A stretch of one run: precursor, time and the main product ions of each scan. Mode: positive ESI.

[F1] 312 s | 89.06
87.0047 (100)
77.9994 (21)
86.0070 (3)

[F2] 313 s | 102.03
79.0186 (100)
88.0238 (25)

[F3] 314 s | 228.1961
95.0860 (100)
109.1017 (62)
175.1484 (61)
97.1017 (41)
81.0706 (36)
83.0862 (18)
133.1017 (17)
119.0856 (12)
147.1177 (11)
193.1580 (11)

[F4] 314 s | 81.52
79.0186 (100)
79.0549 (68)

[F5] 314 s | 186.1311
163.1152 (100)
93.0373 (27)
145.1048 (15)
79.0216 (12)
75.0267 (11)
127.0945 (8)
95.0164 (8)
139.0453 (7)
128.9088 (6)

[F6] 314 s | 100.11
83.0862 (100)
89.0026 (41)
100.1126 (36)
86.0042 (30)
88.0049 (18)
98.0077 (15)
76.9990 (14)
82.0740 (12)
95.0094 (8)
97.0100 (5)

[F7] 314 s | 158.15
102.0917 (100)
106.9923 (19)
125.0030 (19)

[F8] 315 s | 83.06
83.0610 (100)
80.0352 (14)

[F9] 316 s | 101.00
83.0498 (100)
89.0026 (21)
84.0896 (3)
90.0012 (3)
98.0080 (3)
83.0861 (3)

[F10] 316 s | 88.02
86.0074 (100)
88.0223 (28)
77.0020 (7)

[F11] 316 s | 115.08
97.0653 (100)
92.0002 (5)
82.9946 (4)
79.0552 (4)
91.9486 (4)
87.0449 (4)

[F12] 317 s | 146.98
123.9647 (100)
84.9606 (10)
105.9541 (9)
119.0859 (3)
146.9804 (3)
124.0149 (3)
91.0550 (3)

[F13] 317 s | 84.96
84.9604 (100)
85.0292 (17)
85.0655 (16)
85.0515 (3)

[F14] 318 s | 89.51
87.0047 (100)
77.9995 (25)

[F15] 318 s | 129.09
83.0862 (100)
111.0809 (63)
129.0908 (28)
83.0499 (15)
93.0706 (8)
101.0602 (7)
88.9695 (5)
111.1175 (4)
118.9682 (4)
111.0443 (4)

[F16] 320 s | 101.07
83.0498 (100)
101.0716 (13)
89.0026 (12)
84.0896 (8)
90.0015 (4)
98.0077 (2)
82.0116 (2)

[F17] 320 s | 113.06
113.0602 (100)
95.0861 (98)
95.0498 (66)
90.0012 (10)
85.0653 (8)

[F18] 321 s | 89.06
87.0047 (100)
77.9994 (31)
86.0077 (4)

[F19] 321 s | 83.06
83.0610 (100)
80.0351 (19)

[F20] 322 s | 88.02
86.0072 (100)
88.0221 (16)
77.0021 (15)
85.8678 (8)

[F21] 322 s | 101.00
83.0498 (100)
89.0026 (19)
98.0078 (8)
90.0015 (2)
84.0895 (2)

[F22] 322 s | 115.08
97.0654 (100)
92.0005 (4)
79.0549 (4)
97.0287 (4)
90.9484 (3)
91.9486 (3)

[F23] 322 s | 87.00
85.0074 (100)

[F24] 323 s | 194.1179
194.1177 (100)
135.0443 (29)
170.9735 (11)
141.9700 (4)
152.1829 (2)
150.8504 (2)

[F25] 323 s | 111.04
88.0049 (100)
97.0101 (34)
93.0703 (19)
87.0045 (10)
83.0499 (8)
79.0187 (5)
91.0550 (5)
95.0498 (3)
78.9996 (3)
101.0256 (3)

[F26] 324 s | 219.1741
219.1746 (100)
203.1431 (11)
141.0003 (11)
172.9427 (4)
154.9321 (3)
190.9527 (3)
95.0495 (3)
77.8936 (2)
88.0457 (2)
147.8302 (2)

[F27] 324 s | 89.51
87.0047 (100)
77.9994 (24)
75.4968 (6)
87.5067 (2)

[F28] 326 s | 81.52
79.0185 (100)
79.0549 (68)
78.9930 (5)

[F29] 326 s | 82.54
80.0351 (100)
75.4970 (8)
82.5374 (5)
80.3111 (5)

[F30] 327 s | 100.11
83.0862 (100)
89.0026 (48)
100.1126 (35)
86.0043 (25)
98.0078 (21)
76.9989 (17)
88.0048 (15)
95.0093 (11)
82.0738 (7)
97.0100 (3)

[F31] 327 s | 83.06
83.0610 (100)
80.0351 (34)

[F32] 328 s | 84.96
84.9604 (100)
79.9648 (1)

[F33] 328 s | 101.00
83.0498 (100)
89.0025 (28)
98.0075 (5)
101.0035 (3)
90.0011 (2)
84.0893 (2)
83.0861 (2)

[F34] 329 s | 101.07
83.0498 (100)
89.0028 (14)
101.0715 (13)
90.0014 (13)
83.0861 (3)
84.0896 (3)
98.0081 (3)

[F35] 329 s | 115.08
97.0653 (100)
79.0548 (10)
90.9483 (5)
97.1016 (4)
87.0446 (3)

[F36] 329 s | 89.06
87.0047 (100)
77.9994 (25)
86.0068 (3)

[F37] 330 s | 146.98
123.9647 (100)
84.9603 (12)
105.9542 (11)
119.0861 (6)
146.9803 (3)

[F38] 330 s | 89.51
87.0047 (100)
77.9994 (27)
75.4968 (6)
87.5059 (3)

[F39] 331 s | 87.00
85.0077 (100)
77.9994 (62)

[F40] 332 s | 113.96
90.9482 (100)
113.9640 (41)
79.0549 (6)
91.0579 (5)
108.9585 (5)
91.0015 (5)
96.0813 (5)

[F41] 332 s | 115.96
93.0372 (100)
75.0267 (92)
92.9486 (36)
98.0688 (11)
88.0763 (9)
92.9996 (7)
90.9995 (5)

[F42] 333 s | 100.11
83.0862 (100)
89.0025 (65)
100.1126 (41)
98.0079 (25)
88.0049 (20)
86.0043 (19)
76.9990 (9)
82.0740 (8)
97.0100 (8)
95.0094 (4)

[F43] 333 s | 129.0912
83.0861 (100)
111.0808 (69)
129.0911 (29)
101.0602 (16)
83.0499 (13)
111.0447 (6)
97.0653 (6)
118.9678 (5)
111.1177 (5)
93.0701 (4)

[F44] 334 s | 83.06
83.0609 (100)
80.0351 (27)
77.0451 (5)

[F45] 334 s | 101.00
83.0498 (100)
89.0027 (27)
98.0077 (9)
84.0897 (7)
83.0859 (2)

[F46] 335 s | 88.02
86.0074 (100)
88.0225 (25)
76.9986 (8)
77.0022 (8)
85.0074 (7)

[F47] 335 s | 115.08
97.0654 (100)
79.0550 (9)
97.1021 (3)
90.9483 (3)
87.0551 (2)

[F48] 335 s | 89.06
87.0047 (100)
77.9995 (25)
86.0073 (4)

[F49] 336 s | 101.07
83.0499 (100)
89.0027 (18)
101.0714 (17)
98.0078 (9)
90.0014 (4)
84.0898 (3)

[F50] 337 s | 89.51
87.0046 (100)
77.9994 (28)
75.4967 (6)
87.5059 (2)

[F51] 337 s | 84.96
84.9603 (100)
77.9701 (2)

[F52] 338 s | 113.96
90.9483 (100)
91.0016 (8)
79.0550 (7)
91.0580 (6)
108.9585 (5)
96.0814 (2)
86.0605 (2)

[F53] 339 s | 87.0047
87.0048 (100)
85.0077 (34)

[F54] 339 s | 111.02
88.0048 (100)
97.0100 (34)
87.0049 (8)
93.0704 (7)
79.0188 (5)
78.9996 (4)
91.0545 (4)
83.0499 (4)

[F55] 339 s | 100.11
83.0862 (100)
89.0026 (58)
100.1126 (37)
86.0042 (32)
98.0078 (28)
88.0049 (25)
76.9990 (12)
82.0738 (11)
97.0101 (5)
95.0096 (4)

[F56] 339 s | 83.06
83.0610 (100)
80.0350 (26)

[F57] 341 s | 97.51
86.0073 (100)
77.0018 (22)
90.9483 (18)
79.0551 (11)
88.9530 (6)

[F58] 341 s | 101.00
83.0498 (100)
89.0025 (29)
98.0078 (9)
90.0013 (4)
83.0862 (3)
84.0896 (2)

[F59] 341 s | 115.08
97.0654 (100)
91.9487 (10)
79.0551 (6)
90.9483 (5)
92.0003 (4)

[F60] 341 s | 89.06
87.0047 (100)
77.9994 (27)
86.0073 (3)

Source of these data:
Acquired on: Q Exactive
Method: Q Exactive
Material: mixture of 137 standard compounds
Dose: 10 nM
Run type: standard
Dataset: 137 Standarts QE No Background
